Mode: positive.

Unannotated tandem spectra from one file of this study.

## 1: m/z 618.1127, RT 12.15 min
{"msms": [[191.0352, 0.074], [247.0871, 0.074], [262.1786, 0.074], [276.0043, 1.000], [448.9964, 0.074], [498.0628, 0.172], [592.2976, 0.074]]}

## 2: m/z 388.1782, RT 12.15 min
{"msms": [[46.0651, 0.472], [57.0659, 0.018], [57.0691, 0.037], [71.0824, 0.055], [89.0542, 0.018], [101.0585, 0.092], [111.0462, 0.126], [129.0538, 1.000], [137.0967, 0.016], [163.1567, 0.016]]}

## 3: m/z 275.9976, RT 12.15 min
{"msms": [[73.0288, 0.214], [109.0767, 0.245], [121.0636, 0.214], [159.0116, 0.245], [177.0908, 0.245], [206.1231, 0.214], [234.1853, 1.000]]}

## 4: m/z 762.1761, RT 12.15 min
{"msms": [[86.0981, 0.047], [223.0836, 0.047], [260.0290, 1.000], [261.0252, 0.047], [326.0738, 0.047], [403.0945, 0.047], [499.9158, 0.047], [709.3658, 0.047], [762.1727, 0.165]]}

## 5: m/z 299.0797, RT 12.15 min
{"msms": [[97.0714, 0.428], [130.9364, 1.000], [160.0542, 0.428], [194.9830, 0.490], [250.9848, 0.490], [257.1084, 0.428], [283.0368, 0.490], [299.0762, 0.490]]}

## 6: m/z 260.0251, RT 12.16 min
{"msms": [[62.9903, 0.172], [73.0350, 0.172], [84.0487, 0.402], [90.0549, 0.172], [104.1057, 0.402], [124.9391, 0.402], [128.0707, 0.402], [156.0665, 0.197], [167.9791, 0.197], [198.9730, 1.000]]}

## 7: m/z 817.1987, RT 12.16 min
{"msms": [[168.1252, 0.214], [260.0095, 0.245], [260.0254, 1.000], [456.9765, 0.245], [474.9006, 0.245], [475.0656, 0.745], [475.0962, 1.000], [582.0090, 0.214], [602.1461, 0.500], [817.2075, 0.745]]}

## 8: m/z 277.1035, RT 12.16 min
{"msms": [[43.0164, 0.104], [60.0453, 1.000], [84.0448, 0.492], [98.0619, 0.104], [102.0521, 0.738], [112.0371, 0.051], [115.0413, 0.104], [130.0499, 0.316], [148.0603, 0.156], [182.0877, 0.104]]}

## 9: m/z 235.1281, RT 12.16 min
{"msms": [[43.0540, 0.245], [55.0525, 0.500], [56.0488, 0.745], [84.0781, 1.000], [102.0533, 0.745], [112.0458, 0.500], [123.0536, 0.245], [124.0530, 0.500], [132.0634, 0.500], [156.0628, 0.500]]}

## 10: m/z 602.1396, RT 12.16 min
{"msms": [[167.9810, 0.046], [198.9772, 0.039], [260.0267, 1.000]]}

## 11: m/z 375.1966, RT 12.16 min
{"msms": [[98.9822, 0.288], [110.0697, 0.671], [115.0353, 1.000], [149.1153, 0.288], [225.1015, 0.288], [271.1127, 0.288], [291.1048, 0.329], [323.1396, 0.288]]}

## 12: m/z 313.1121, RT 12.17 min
{"msms": [[46.0641, 0.080], [81.0677, 0.080], [88.0391, 0.091], [91.0535, 0.278], [98.9864, 0.080], [110.0712, 1.000], [141.0634, 0.080], [149.0212, 0.186], [156.0754, 0.186], [295.0528, 0.091]]}

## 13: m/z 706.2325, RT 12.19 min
{"msms": [[363.0822, 0.252], [364.1013, 0.591], [364.1173, 0.203], [365.1003, 1.000], [366.1115, 0.446]]}

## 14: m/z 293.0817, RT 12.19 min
{"msms": [[44.0521, 0.875], [95.0818, 0.875], [101.0599, 1.000], [110.0682, 1.000], [186.1074, 0.875], [264.1028, 0.875]]}

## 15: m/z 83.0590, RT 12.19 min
{"msms": [[42.0331, 1.000]]}

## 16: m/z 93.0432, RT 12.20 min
{"msms": [[66.0332, 1.000], [91.0454, 0.875]]}

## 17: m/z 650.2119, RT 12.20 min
{"msms": [[102.0521, 0.052], [130.0515, 0.105], [145.0495, 0.045], [148.0585, 1.000], [275.0787, 0.045], [288.0517, 0.045], [418.1441, 0.045], [615.1932, 0.045]]}

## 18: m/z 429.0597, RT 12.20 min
{"msms": [[59.0624, 0.249], [147.0617, 0.122], [165.1640, 0.107], [167.9791, 0.371], [177.0876, 0.107], [198.9810, 0.371], [214.0033, 0.122], [243.0763, 0.107], [260.0175, 1.000], [341.0130, 0.371]]}

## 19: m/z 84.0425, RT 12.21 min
{"msms": [[41.0351, 0.598], [42.0340, 1.000], [43.0532, 0.598], [56.0426, 0.197], [56.0468, 0.803], [66.0309, 0.172], [84.0448, 0.402]]}

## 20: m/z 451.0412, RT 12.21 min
{"msms": [[98.9821, 0.288], [131.0548, 0.288], [156.0735, 0.671], [164.9243, 0.671], [183.1150, 0.288], [214.0115, 0.329], [260.0107, 0.329], [260.0243, 1.000], [366.1027, 1.000], [389.9858, 0.329]]}

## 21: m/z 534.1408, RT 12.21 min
{"msms": [[174.0117, 0.023], [192.0225, 1.000], [365.0969, 0.023], [414.0781, 0.023], [534.1375, 0.016]]}

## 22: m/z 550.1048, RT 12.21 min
{"msms": [[159.0936, 0.054], [181.9876, 0.054], [207.9970, 1.000], [221.0706, 0.062], [221.0936, 0.126], [255.1326, 0.054], [281.2246, 0.054], [295.0986, 0.126], [378.1657, 0.054], [430.0748, 0.252]]}

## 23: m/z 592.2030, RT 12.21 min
{"msms": [[133.9840, 0.026], [136.0605, 1.000], [139.1043, 0.026], [192.0148, 0.062], [268.1000, 0.153], [365.0995, 0.026], [383.9813, 0.092], [430.1441, 0.062], [444.9996, 0.030], [592.2094, 0.123]]}

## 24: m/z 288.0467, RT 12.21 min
{"msms": [[59.0603, 0.671], [79.0509, 0.288], [91.0508, 0.329], [95.0627, 0.329], [118.1174, 0.329], [169.0554, 0.329], [184.0579, 0.329], [197.0113, 0.329], [197.0291, 1.000], [224.0589, 1.000]]}

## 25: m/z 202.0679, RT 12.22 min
{"msms": [[44.0511, 0.490], [70.0407, 0.428], [84.0436, 0.490], [84.0796, 0.428], [92.0494, 0.428], [97.0271, 1.000], [110.0580, 0.490], [118.0610, 0.490], [132.0525, 0.490], [161.0795, 0.490]]}

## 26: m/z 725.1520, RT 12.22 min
{"msms": [[383.0038, 0.090], [383.0395, 1.000], [481.0352, 0.039], [610.3881, 0.039]]}

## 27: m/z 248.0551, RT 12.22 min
{"msms": [[97.0589, 1.000], [111.0727, 0.875], [134.0620, 0.875]]}

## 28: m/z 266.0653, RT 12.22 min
{"msms": [[56.0511, 0.768], [74.0250, 0.104], [101.0260, 0.084], [110.0550, 0.104], [122.0725, 0.084], [126.0565, 0.084], [138.0542, 1.000], [156.0667, 0.104], [184.0617, 0.559], [202.0679, 0.084]]}

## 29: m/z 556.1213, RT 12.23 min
{"msms": [[110.9589, 0.040], [192.0422, 0.040], [213.9995, 1.000], [265.1639, 0.040], [365.0731, 0.046], [419.0199, 0.040], [436.0764, 0.094], [496.1532, 0.046], [511.1404, 0.094], [556.1257, 0.140]]}

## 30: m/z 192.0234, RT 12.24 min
{"msms": [[42.0331, 0.190], [58.9945, 0.883], [71.0492, 0.128], [85.0030, 0.062], [86.9867, 0.190], [99.9938, 0.062], [100.0176, 1.000], [104.9964, 0.062], [146.0226, 0.062], [149.0365, 0.062]]}

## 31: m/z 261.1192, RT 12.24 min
{"msms": [[59.0722, 0.039], [70.0255, 0.039], [72.0804, 0.039], [72.0852, 0.039], [86.0590, 1.000], [86.1006, 0.039], [100.0751, 0.034], [110.0770, 0.039], [148.0211, 0.034], [166.9880, 0.034]]}

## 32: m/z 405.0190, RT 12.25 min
{"msms": [[57.0711, 0.500], [110.0682, 0.500], [126.1020, 0.500], [156.0403, 0.500], [205.9585, 1.000], [251.9473, 0.500], [257.9700, 0.500], [282.0459, 1.000], [387.1129, 1.000], [405.0199, 1.000]]}

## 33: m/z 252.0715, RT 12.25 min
{"msms": [[60.0768, 0.018], [73.0302, 0.036], [86.0954, 0.027], [104.1071, 1.000], [132.0975, 0.101], [136.0605, 0.045], [150.0279, 0.018], [162.0725, 0.018], [188.0565, 0.027], [192.0536, 0.018]]}

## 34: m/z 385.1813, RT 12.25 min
{"msms": [[59.0549, 0.197], [59.0603, 0.803], [115.0820, 0.402], [134.0230, 0.197], [134.0376, 0.197], [158.0901, 0.598], [175.1183, 0.803], [182.0745, 0.197], [193.0523, 0.197], [385.1837, 1.000]]}

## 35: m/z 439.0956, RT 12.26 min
{"msms": [[133.0779, 1.000], [174.0970, 0.875], [239.1537, 0.875], [277.0856, 1.000], [341.1039, 1.000], [361.0025, 1.000], [396.0789, 1.000], [421.0608, 1.000]]}

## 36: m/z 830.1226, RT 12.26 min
{"msms": [[77.0655, 0.044], [348.0641, 0.051], [439.0958, 0.044], [481.5399, 0.051], [483.0679, 1.000], [769.9144, 0.044], [785.1804, 0.051], [830.1268, 0.259]]}

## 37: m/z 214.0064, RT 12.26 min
{"msms": [[46.0679, 0.106], [59.0614, 0.495], [70.0618, 0.121], [77.0359, 0.369], [82.0635, 0.121], [93.0398, 0.121], [97.0491, 0.121], [108.0540, 0.247], [110.0726, 1.000], [172.0707, 0.121]]}

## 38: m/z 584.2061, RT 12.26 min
{"msms": [[132.0041, 0.023], [296.0729, 0.026], [325.1045, 1.000], [436.1292, 0.079], [437.1492, 0.106], [454.1396, 0.190], [566.1906, 0.106]]}

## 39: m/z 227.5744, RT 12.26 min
{"msms": [[43.0182, 0.017], [55.0536, 0.129], [81.0551, 0.017], [83.0908, 0.081], [97.0463, 0.020], [100.1102, 1.000], [109.0756, 0.020]]}

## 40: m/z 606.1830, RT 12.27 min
{"msms": [[299.3039, 0.073], [354.8671, 0.073], [468.0338, 0.073], [476.1224, 0.171], [477.1544, 0.255], [545.1715, 0.073], [604.2626, 0.084], [606.1813, 1.000]]}

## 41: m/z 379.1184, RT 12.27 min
{"msms": [[275.0578, 0.106], [317.1512, 0.093], [379.1210, 1.000]]}

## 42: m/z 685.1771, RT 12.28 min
{"msms": [[145.0474, 0.034], [163.0539, 0.034], [325.1158, 0.034], [341.0198, 0.025], [356.0690, 0.025], [429.0788, 0.034], [430.0789, 0.042], [430.0934, 0.042], [470.0734, 0.034], [685.1807, 1.000]]}

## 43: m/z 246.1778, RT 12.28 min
{"msms": [[43.0551, 0.135], [70.0654, 0.154], [84.0462, 0.314], [84.0809, 1.000], [87.0430, 0.135], [103.0053, 0.135], [109.1006, 0.314], [130.0853, 0.135], [136.0705, 0.314], [153.0863, 0.154]]}

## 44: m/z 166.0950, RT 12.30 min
{"msms": [[56.0490, 0.730], [57.0351, 0.034], [65.0034, 0.050], [73.0614, 0.034], [74.0238, 1.000], [75.0252, 0.084], [84.0011, 0.034], [93.0452, 0.050], [102.0578, 0.068], [110.0712, 0.084]]}

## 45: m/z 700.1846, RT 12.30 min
{"msms": [[221.0829, 0.024], [260.0222, 0.024], [615.0942, 0.024], [655.1740, 0.112], [700.1846, 1.000]]}

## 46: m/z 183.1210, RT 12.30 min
{"msms": [[42.0313, 0.015], [68.0488, 0.039], [69.0580, 0.024], [77.0371, 0.015], [83.0601, 0.031], [95.0612, 1.000], [98.9808, 0.093], [112.0787, 0.015], [112.0876, 0.039], [166.0883, 0.015]]}

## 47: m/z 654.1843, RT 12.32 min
{"msms": [[131.0390, 0.023], [164.9192, 0.054], [265.0956, 0.023], [508.1292, 0.054], [558.0861, 0.027], [609.1484, 0.023], [654.1750, 1.000]]}

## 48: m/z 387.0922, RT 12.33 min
{"msms": [[59.0603, 0.574], [103.0864, 0.072], [104.9907, 1.000], [135.0073, 0.072], [146.9972, 0.082], [192.0712, 0.082], [261.9778, 0.072], [267.0309, 0.082], [342.0553, 0.072]]}

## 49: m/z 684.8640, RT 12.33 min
{"msms": [[200.0406, 0.172], [208.0328, 0.402], [326.1692, 0.172], [341.0124, 0.402], [355.0828, 0.402], [416.0378, 0.172], [429.0851, 0.598], [430.0735, 0.803], [430.0881, 1.000], [683.0499, 0.402]]}

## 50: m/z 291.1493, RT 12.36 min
{"msms": [[56.0490, 0.082], [59.0647, 0.167], [85.0290, 0.072], [99.0465, 0.167], [102.0579, 0.082], [115.0836, 0.072], [145.1072, 0.072], [212.0914, 0.249], [216.1225, 0.611], [230.1001, 1.000]]}

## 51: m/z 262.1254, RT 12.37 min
{"msms": [[46.0660, 0.145], [57.0702, 0.024], [84.0784, 0.057], [85.0290, 1.000], [87.0418, 0.057], [101.0219, 0.088], [103.0338, 0.057], [141.1119, 0.029], [184.9707, 0.057], [233.1872, 0.057]]}

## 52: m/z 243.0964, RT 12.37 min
{"msms": [[45.0341, 0.207], [71.0610, 1.000], [98.0563, 0.101], [105.0726, 0.089], [116.0274, 0.089], [130.0627, 0.089], [145.1002, 0.089], [163.0633, 0.089], [185.0944, 0.089], [215.0882, 0.089]]}

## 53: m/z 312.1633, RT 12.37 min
{"msms": [[110.0683, 0.377], [111.0787, 0.185], [136.0574, 0.185], [156.0686, 0.185], [157.0848, 0.377], [166.0976, 1.000], [183.0774, 0.185], [243.8931, 0.377], [244.9282, 0.377], [249.1258, 0.185]]}

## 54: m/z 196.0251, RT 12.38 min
{"msms": [[46.0640, 0.490], [95.0585, 0.490], [135.0463, 0.428], [137.1064, 1.000]]}

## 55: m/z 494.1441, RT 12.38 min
{"msms": [[332.0895, 0.014], [347.0941, 0.014], [434.1222, 0.063], [492.5918, 0.009], [494.1497, 1.000]]}

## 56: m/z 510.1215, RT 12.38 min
{"msms": [[365.1051, 0.178], [369.3253, 0.051], [390.0968, 0.120], [456.2673, 0.051], [465.1520, 0.120], [473.8752, 0.059], [476.2354, 0.059], [493.1207, 0.059], [510.1290, 1.000]]}

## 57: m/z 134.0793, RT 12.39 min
{"msms": [[43.0164, 0.301], [55.0121, 0.147], [55.0163, 1.000], [55.0288, 0.147], [56.0490, 0.988], [64.9232, 0.147], [64.9334, 0.147], [70.0620, 0.749], [74.0191, 0.301], [74.0251, 0.448]]}

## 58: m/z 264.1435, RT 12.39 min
{"msms": [[67.0366, 0.490], [77.0396, 0.428], [172.1184, 0.428], [186.1149, 1.000], [199.0680, 0.428], [204.1207, 1.000], [220.0538, 0.490], [236.1004, 0.428]]}

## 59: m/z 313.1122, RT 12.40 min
{"msms": [[85.0508, 0.049], [86.0980, 0.150], [91.0534, 0.250], [110.0696, 1.000], [112.0371, 0.049], [123.0771, 0.049], [150.0554, 0.101], [156.0788, 0.250], [166.0955, 0.101], [184.0710, 0.201]]}

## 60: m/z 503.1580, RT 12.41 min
{"msms": [[125.0662, 0.875], [148.0620, 1.000], [251.0688, 0.875], [355.9458, 0.875], [423.1819, 0.875], [449.0064, 0.875]]}
